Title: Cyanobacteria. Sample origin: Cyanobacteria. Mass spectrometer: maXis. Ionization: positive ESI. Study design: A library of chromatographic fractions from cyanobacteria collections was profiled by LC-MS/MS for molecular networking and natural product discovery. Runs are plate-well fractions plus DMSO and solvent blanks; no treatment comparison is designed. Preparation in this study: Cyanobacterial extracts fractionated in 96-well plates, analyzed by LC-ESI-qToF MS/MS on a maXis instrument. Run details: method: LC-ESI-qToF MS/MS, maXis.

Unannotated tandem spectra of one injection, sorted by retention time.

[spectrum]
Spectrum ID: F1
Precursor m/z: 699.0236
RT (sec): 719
m/z | RelativeIntensity
52.9619 | 64
146.1159 | 68
158.9632 | 268
226.9522 | 999
294.9428 | 150
311.2971 | 94
362.9288 | 190
430.9155 | 507
433.1530 | 72
469.1405 | 64
490.4717 | 82
498.8980 | 201
498.9654 | 79
499.9056 | 91
566.8898 | 447
634.8817 | 115
634.9393 | 65
641.5372 | 60
646.7169 | 88
696.5303 | 112
696.6448 | 61
697.0250 | 71

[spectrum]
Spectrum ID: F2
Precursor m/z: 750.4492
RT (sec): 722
m/z | RelativeIntensity
146.1179 | 81
158.9623 | 144
226.9474 | 245
244.9645 | 103
321.8683 | 86
329.2431 | 90
352.8922 | 96
362.9275 | 123
417.2478 | 92
593.9185 | 85
613.1895 | 90
685.4349 | 178
686.4484 | 88
694.3602 | 134
709.3778 | 999
710.3868 | 206
711.3788 | 420
712.3733 | 199
746.8462 | 241
747.8469 | 285
748.5065 | 107
748.8693 | 134

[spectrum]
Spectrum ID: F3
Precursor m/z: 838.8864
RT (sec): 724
m/z | RelativeIntensity
50.9338 | 57
158.9630 | 185
226.9509 | 999
227.9562 | 96
294.9390 | 234
354.0859 | 57
362.9229 | 260
414.2981 | 57
430.9135 | 395
431.9140 | 56
432.9146 | 72
498.8969 | 63
566.8806 | 336
567.8906 | 62
568.8972 | 66
610.7333 | 58
634.8753 | 300
636.9099 | 59
702.8568 | 257
702.9681 | 59
770.8531 | 107
771.4986 | 72

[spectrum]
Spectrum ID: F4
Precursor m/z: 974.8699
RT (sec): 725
m/z | RelativeIntensity
158.9642 | 119
226.9504 | 999
294.9355 | 127
362.9254 | 788
430.9146 | 342
517.0476 | 127
566.8907 | 223
635.8884 | 147
660.7374 | 125
676.1572 | 149
678.1519 | 119
692.1626 | 189
693.1694 | 119
694.1621 | 169
695.1682 | 223
702.8604 | 368
703.8585 | 121
770.8592 | 137
838.8438 | 231
906.8271 | 161
971.4646 | 267
972.4585 | 235

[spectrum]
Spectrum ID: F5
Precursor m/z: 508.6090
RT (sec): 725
m/z | RelativeIntensity
109.0983 | 518
186.1255 | 506
226.9526 | 999
254.2811 | 592
255.2869 | 493
256.2973 | 481
270.3120 | 518
283.3158 | 469
373.1560 | 444
374.3140 | 592
407.3124 | 493
421.2246 | 580
438.6652 | 444
439.1436 | 888
441.1820 | 469
447.2790 | 691
474.3129 | 518
474.8244 | 555
492.5573 | 666
502.7094 | 493
505.3396 | 444
506.3031 | 641

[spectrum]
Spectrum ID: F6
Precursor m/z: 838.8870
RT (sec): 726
m/z | RelativeIntensity
97.8613 | 84
156.9780 | 73
158.9644 | 250
226.9497 | 999
228.9566 | 103
294.9391 | 130
362.9245 | 352
430.9170 | 228
433.9174 | 80
498.9069 | 141
509.1402 | 87
522.6224 | 72
563.6915 | 78
566.8903 | 586
567.8831 | 75
582.8972 | 73
592.8217 | 72
634.8755 | 296
702.4224 | 82
702.8593 | 364
704.8633 | 87
770.8466 | 88

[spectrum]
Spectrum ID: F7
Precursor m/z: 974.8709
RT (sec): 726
m/z | RelativeIntensity
226.9493 | 999
294.9333 | 166
362.9235 | 469
430.9151 | 385
431.9189 | 120
467.5472 | 120
498.9105 | 120
566.8940 | 267
616.1259 | 105
644.1387 | 235
674.1417 | 156
676.1384 | 129
677.1580 | 215
692.1744 | 149
693.1632 | 132
694.1562 | 427
694.2398 | 132
702.8713 | 495
770.8466 | 127
838.8333 | 138
970.4564 | 191
972.4651 | 359

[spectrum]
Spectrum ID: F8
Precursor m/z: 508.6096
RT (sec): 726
m/z | RelativeIntensity
183.9433 | 364
195.2057 | 448
213.2365 | 355
226.2439 | 355
232.1303 | 401
256.2735 | 439
270.3102 | 626
282.3212 | 485
284.9151 | 355
287.3150 | 373
352.8990 | 345
353.9727 | 401
371.1580 | 756
373.1628 | 476
439.1448 | 999
442.2935 | 383
451.8022 | 401
488.5277 | 485
492.5302 | 355
505.3111 | 373
506.5213 | 588
506.5601 | 513

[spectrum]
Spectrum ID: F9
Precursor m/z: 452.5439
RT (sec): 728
m/z | RelativeIntensity
107.9639 | 802
190.9802 | 731
214.2544 | 767
218.9313 | 624
220.9085 | 999
226.9444 | 927
230.2540 | 838
251.9582 | 910
256.3042 | 713
261.0224 | 428
282.3240 | 749
372.1595 | 642
389.1677 | 874
390.3581 | 678
450.9938 | 749

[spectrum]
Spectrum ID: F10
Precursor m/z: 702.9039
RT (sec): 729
m/z | RelativeIntensity
115.9387 | 63
158.9624 | 449
174.9396 | 69
210.8115 | 81
226.9521 | 999
227.9530 | 166
294.9377 | 154
327.0656 | 76
342.1234 | 84
362.9242 | 476
363.9244 | 64
366.0399 | 66
430.9133 | 979
431.9153 | 105
492.3404 | 69
498.8982 | 362
566.8862 | 180
634.8550 | 112
669.4714 | 70
698.9946 | 70
699.4888 | 166
699.5677 | 73

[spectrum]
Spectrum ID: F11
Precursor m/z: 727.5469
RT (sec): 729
m/z | RelativeIntensity
226.9516 | 71
226.9871 | 25
252.8727 | 24
320.8618 | 34
354.8986 | 23
362.9323 | 45
369.4056 | 26
385.1869 | 39
430.9112 | 35
524.8202 | 37
531.2474 | 26
546.9330 | 23
570.4592 | 26
609.5432 | 25
660.0004 | 28
684.3718 | 24
685.4330 | 999
686.4371 | 444
687.4374 | 135
688.4481 | 26
698.5155 | 25
721.7467 | 29

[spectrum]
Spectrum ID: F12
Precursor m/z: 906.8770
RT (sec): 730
m/z | RelativeIntensity
90.9771 | 135
129.9918 | 66
158.9659 | 315
226.9508 | 999
227.9557 | 155
294.9369 | 254
295.0068 | 64
329.2906 | 68
362.9248 | 544
363.9344 | 109
409.8064 | 73
430.9162 | 133
498.9018 | 192
566.8867 | 213
634.8765 | 206
702.8641 | 257
702.9448 | 80
770.8490 | 264
771.8527 | 72
772.8577 | 69
838.8558 | 133
904.5609 | 64

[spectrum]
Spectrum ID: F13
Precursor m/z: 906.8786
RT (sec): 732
m/z | RelativeIntensity
158.9611 | 105
217.7829 | 68
226.9512 | 999
264.1349 | 68
294.9397 | 145
362.9262 | 163
430.9124 | 295
467.5426 | 63
490.7756 | 63
498.9038 | 116
500.9006 | 74
522.6201 | 65
555.2469 | 82
566.8887 | 141
634.8814 | 387
674.6115 | 63
702.8650 | 323
703.8904 | 110
732.5560 | 78
754.9963 | 95
770.8406 | 233
838.8416 | 89

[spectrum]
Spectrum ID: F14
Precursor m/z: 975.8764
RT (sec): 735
m/z | RelativeIntensity
158.9684 | 224
226.9515 | 999
294.9384 | 332
362.9304 | 674
363.9216 | 162
430.9090 | 133
466.5370 | 146
566.8868 | 202
600.1366 | 209
634.8738 | 155
645.1328 | 162
676.1624 | 170
692.1631 | 157
694.1655 | 465
695.1724 | 133
702.8629 | 493
770.8512 | 129
838.8463 | 185
906.8135 | 198
971.4738 | 273
972.4680 | 345
973.4714 | 228

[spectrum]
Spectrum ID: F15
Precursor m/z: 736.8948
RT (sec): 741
m/z | RelativeIntensity
158.9647 | 227
186.0822 | 82
226.9506 | 999
244.9493 | 95
294.9446 | 76
329.2436 | 86
359.2952 | 92
362.9273 | 301
369.2458 | 111
390.2069 | 99
430.9142 | 372
447.8070 | 86
466.0245 | 74
498.8923 | 170
545.3530 | 80
556.6946 | 107
566.8882 | 107
597.9124 | 90
702.8707 | 90
734.5133 | 84
734.5547 | 74
735.3912 | 80

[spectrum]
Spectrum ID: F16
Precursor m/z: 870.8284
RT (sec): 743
m/z | RelativeIntensity
158.9654 | 160
226.9510 | 999
227.9567 | 119
242.9280 | 94
249.0051 | 100
257.1821 | 94
352.8923 | 90
362.9247 | 129
420.8958 | 108
430.9144 | 190
431.2736 | 88
468.5490 | 106
479.3664 | 98
492.3364 | 96
498.9000 | 137
566.8905 | 223
568.8927 | 94
634.8759 | 143
702.8535 | 115
772.5574 | 92
867.5720 | 141
868.5510 | 166

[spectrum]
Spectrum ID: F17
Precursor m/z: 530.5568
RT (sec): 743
m/z | RelativeIntensity
158.0174 | 111
158.9606 | 367
226.9512 | 999
227.9560 | 171
256.7518 | 87
259.9247 | 87
298.9746 | 106
330.2120 | 92
354.8951 | 99
362.9217 | 94
373.9987 | 150
397.0965 | 101
430.9058 | 92
431.9191 | 113
440.5223 | 109
463.1893 | 89
482.8240 | 87
488.5647 | 87
491.3088 | 106
498.9089 | 97
502.8706 | 106
526.6216 | 99

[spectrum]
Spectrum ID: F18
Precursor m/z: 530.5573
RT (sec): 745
m/z | RelativeIntensity
123.9693 | 181
158.9649 | 678
226.9529 | 999
242.9283 | 278
265.1320 | 152
277.1504 | 156
279.2714 | 223
294.9524 | 206
327.0522 | 181
333.2751 | 194
362.9267 | 236
364.8580 | 148
394.0928 | 169
409.1829 | 164
430.9021 | 181
460.7177 | 198
463.1898 | 169
486.4298 | 173
496.3039 | 198
496.8205 | 185
527.4215 | 156
528.5510 | 215

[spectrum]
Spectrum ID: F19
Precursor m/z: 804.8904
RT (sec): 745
m/z | RelativeIntensity
106.9188 | 100
146.1164 | 248
158.9636 | 96
226.9508 | 999
294.9339 | 80
305.2039 | 89
362.7773 | 78
362.9306 | 269
363.9300 | 82
407.3494 | 80
430.9127 | 436
447.8917 | 91
447.9300 | 98
498.8974 | 195
538.5899 | 95
566.8972 | 87
591.4492 | 104
694.9616 | 78
701.9721 | 91
703.8589 | 83
801.6081 | 78
802.9078 | 154

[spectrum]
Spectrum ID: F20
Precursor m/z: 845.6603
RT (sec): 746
m/z | RelativeIntensity
174.9426 | 281
218.9218 | 342
226.9521 | 999
228.9527 | 369
271.9699 | 308
302.8994 | 315
323.9964 | 294
335.2537 | 376
345.1858 | 308
362.9300 | 397
372.1613 | 274
430.9087 | 438
466.5294 | 301
504.9341 | 301
507.1455 | 294
551.5182 | 281
608.9006 | 308
621.1096 | 322
711.1290 | 369
779.9234 | 315
816.7603 | 335
843.6177 | 369

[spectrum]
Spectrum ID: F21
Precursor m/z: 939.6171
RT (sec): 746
m/z | RelativeIntensity
158.9657 | 142
197.0428 | 89
226.9495 | 999
362.9262 | 252
430.9180 | 262
498.8988 | 166
501.2223 | 105
531.1978 | 89
571.1970 | 98
573.2446 | 208
575.2547 | 93
575.2945 | 84
601.2339 | 143
629.2369 | 108
630.2343 | 112
634.2740 | 96
634.8712 | 82
661.2642 | 220
770.8364 | 100
770.9077 | 115
839.3846 | 98
872.8627 | 86

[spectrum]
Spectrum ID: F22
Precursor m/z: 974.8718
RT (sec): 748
m/z | RelativeIntensity
158.9640 | 316
226.9503 | 999
294.9397 | 90
362.9248 | 554
363.9225 | 141
430.9164 | 300
466.5342 | 827
467.5376 | 128
498.8992 | 134
522.6008 | 218
523.6057 | 149
566.8936 | 121
634.8700 | 187
693.1808 | 98
694.1725 | 95
702.8630 | 175
737.1568 | 96
770.8597 | 182
838.8406 | 106
906.8552 | 92
971.4623 | 92
972.4601 | 105

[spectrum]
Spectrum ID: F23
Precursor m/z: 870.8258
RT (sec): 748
m/z | RelativeIntensity
158.9650 | 221
160.0652 | 87
193.1682 | 104
218.9178 | 89
226.9508 | 999
227.9494 | 84
244.9306 | 100
277.1766 | 106
329.2292 | 82
362.9248 | 342
362.9741 | 126
430.9120 | 407
431.9149 | 119
461.1871 | 80
498.8971 | 126
566.8812 | 262
634.8732 | 182
702.8621 | 130
727.9362 | 89
767.8060 | 89
771.8642 | 108
799.1021 | 82

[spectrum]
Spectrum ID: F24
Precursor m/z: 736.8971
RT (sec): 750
m/z | RelativeIntensity
136.1204 | 97
158.9639 | 145
170.2036 | 82
226.9508 | 999
227.9524 | 111
228.9597 | 124
241.0381 | 91
257.0329 | 98
264.9281 | 82
362.9263 | 286
363.9313 | 78
425.8864 | 115
430.9157 | 444
431.9190 | 123
448.8527 | 80
461.9446 | 89
498.8971 | 249
535.3393 | 89
566.8912 | 84
634.8766 | 108
702.8560 | 98
703.4126 | 89

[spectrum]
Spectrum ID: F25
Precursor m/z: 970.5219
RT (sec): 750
m/z | RelativeIntensity
158.9621 | 184
226.9524 | 810
289.9298 | 105
294.9396 | 129
362.9269 | 430
363.9299 | 132
430.9173 | 311
431.9198 | 114
466.5342 | 999
467.5431 | 156
498.8790 | 135
522.5941 | 288
523.6008 | 177
598.1360 | 127
600.1392 | 105
664.7966 | 107
674.1532 | 177
692.1628 | 197
694.1701 | 114
702.8671 | 417
770.8488 | 102
838.8434 | 164

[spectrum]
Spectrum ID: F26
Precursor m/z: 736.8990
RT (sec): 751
m/z | RelativeIntensity
108.9448 | 79
111.1262 | 104
158.9652 | 209
226.9519 | 999
227.9543 | 102
268.1280 | 80
293.2121 | 93
294.9548 | 75
330.2414 | 75
359.3032 | 105
362.9245 | 436
400.1721 | 82
425.1514 | 79
430.9140 | 408
432.9334 | 88
468.1865 | 77
496.5900 | 84
498.9030 | 80
566.8889 | 195
567.9449 | 105
673.0518 | 84
733.8206 | 73

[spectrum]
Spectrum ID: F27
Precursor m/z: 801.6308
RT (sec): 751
m/z | RelativeIntensity
158.9661 | 184
181.0677 | 74
226.9509 | 999
227.9581 | 104
290.1432 | 72
318.2451 | 74
362.9268 | 160
363.9214 | 70
378.9143 | 74
430.9149 | 376
444.3333 | 77
447.9002 | 75
498.9063 | 217
499.9170 | 79
524.5920 | 82
567.8832 | 74
575.3146 | 79
600.8460 | 74
634.8713 | 164
702.8672 | 97
732.6102 | 75
798.5744 | 70

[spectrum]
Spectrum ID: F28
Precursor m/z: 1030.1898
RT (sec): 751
m/z | RelativeIntensity
158.9621 | 119
226.9522 | 360
227.9578 | 70
284.9164 | 73
293.1337 | 74
362.9264 | 108
371.2450 | 60
404.2028 | 65
430.8739 | 68
438.9163 | 71
508.5770 | 76
509.5468 | 102
522.5957 | 999
523.5981 | 472
523.6718 | 63
525.5998 | 77
549.3762 | 70
825.8007 | 65
860.5382 | 71
898.9363 | 62
899.2764 | 80
1026.7379 | 99
